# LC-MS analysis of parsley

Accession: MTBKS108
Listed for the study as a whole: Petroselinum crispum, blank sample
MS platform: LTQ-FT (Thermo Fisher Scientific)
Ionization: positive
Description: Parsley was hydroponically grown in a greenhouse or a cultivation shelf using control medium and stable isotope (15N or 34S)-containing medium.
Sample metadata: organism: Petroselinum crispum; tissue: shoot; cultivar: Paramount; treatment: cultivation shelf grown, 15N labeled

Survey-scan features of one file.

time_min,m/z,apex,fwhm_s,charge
13.94,417.2092,4.0e4,8,-
13.94,305.0267,3.8e4,9,-
13.94,564.7169,3.7e4,11,-
13.94,750.9857,3.7e4,14,-
13.94,671.9667,3.6e4,12,-
13.94,959.2555,3.6e4,8,-
13.94,561.6345,3.6e4,12,-
13.94,517.3473,3.6e4,14,-
13.94,960.9624,3.6e4,14,-
13.94,763.2622,3.4e4,8,-
13.97,579.1978,1.3e5,8,-
13.97,1120.6146,1.1e5,12,-
13.97,327.1414,1.0e5,9,-
13.97,1127.6325,9.9e4,11,-
13.97,843.0968,9.7e4,12,-
13.97,387.1990,9.5e4,8,-
13.97,614.2942,7.4e4,8,-
13.97,503.2096,7.1e4,8,-
13.97,562.0728,7.0e4,14,-
13.97,1382.1437,6.6e4,15,-
13.97,613.6912,6.3e4,15,-
13.97,839.1681,5.4e4,12,-
13.97,846.0681,5.2e4,14,-
13.97,368.5918,4.9e4,20,-
13.97,520.3368,4.8e4,14,-
13.97,460.7367,4.7e4,15,-
13.97,691.0768,4.7e4,17,-
13.97,694.2119,4.3e4,5,-
13.97,425.2965,4.2e4,14,-
13.97,963.5330,4.1e4,15,-
13.97,1129.3994,4.1e4,11,-
13.97,516.2345,3.9e4,15,-
13.97,614.2838,3.6e4,11,-
13.97,680.2313,3.5e4,9,-
13.99,489.2303,7.1e4,9,-
13.99,394.9196,6.5e4,15,-
13.99,423.0897,6.4e4,11,-
13.99,391.1362,6.4e4,9,-
13.99,549.1871,5.3e4,6,-
13.99,307.0788,5.0e4,12,-
13.99,357.1882,4.8e4,8,-
14.02,502.6344,5.4e4,17,-
14.02,461.1991,4.2e4,9,-
14.05,614.3402,6.4e4,5,-
14.10,409.1103,1.3e5,41,1
14.10,691.1233,6.6e4,20,-
14.10,502.6376,3.8e4,5,-
14.10,515.1089,3.6e4,16,-
14.12,237.0593,4.4e4,8,1
14.15,242.9890,7.4e4,11,1
14.15,237.0597,5.7e4,20,1
14.15,502.6158,4.2e4,10,-
14.17,323.1101,5.4e4,18,-
14.17,575.1812,4.0e4,15,1
14.23,242.9892,1.0e5,18,1
14.26,237.0605,1.1e5,12,-
14.28,564.1764,4.5e4,22,1
14.31,614.3079,4.5e4,14,-
14.31,601.0690,4.2e4,18,-
14.51,242.9901,5.4e4,15,-
14.53,723.1953,4.9e4,25,-
14.59,605.1373,4.6e4,15,1
14.59,455.1522,3.6e4,15,-
14.62,247.0577,7.9e4,15,1
14.62,444.1560,7.3e4,15,2
14.62,614.3471,3.6e4,5,-
14.65,548.2033,8.0e4,12,2
14.65,340.1089,4.0e4,15,-
14.67,230.9894,8.0e4,10,-
14.70,573.1059,1.1e5,53,1
14.70,540.6711,5.5e4,14,-
14.70,552.8846,5.0e4,12,-
14.70,701.1532,3.5e4,45,1
14.76,601.1373,6.1e4,51,1
14.76,589.0695,5.6e4,60,1
14.79,614.3173,5.7e4,10,-
14.79,552.8910,4.7e4,22,-
14.79,691.1039,4.5e4,10,-
14.82,617.1138,8.5e4,46,-
14.88,614.3481,5.1e4,21,-
14.91,210.0605,7.2e4,28,-
14.91,502.6495,3.6e4,17,-
14.94,524.1018,6.3e4,25,2
14.94,614.3404,6.1e4,19,-
14.94,210.0602,3.9e4,17,-
14.97,614.3324,5.7e4,24,-
15.00,438.9804,7.6e4,34,1
15.00,437.9726,5.6e4,37,-
15.04,409.0191,6.1e4,42,-
15.04,552.9124,5.5e4,17,-
15.04,402.0875,3.7e4,24,-
15.07,646.0672,5.4e4,42,-
15.10,732.1969,3.6e4,19,2
15.13,855.1692,1.1e5,42,-
15.13,418.1553,5.1e4,42,-
15.16,209.1015,4.1e4,39,-
15.20,614.3276,6.1e4,13,-
15.20,552.8921,5.2e4,15,-
15.20,325.1127,4.2e4,28,1
15.20,502.6284,3.4e4,40,-
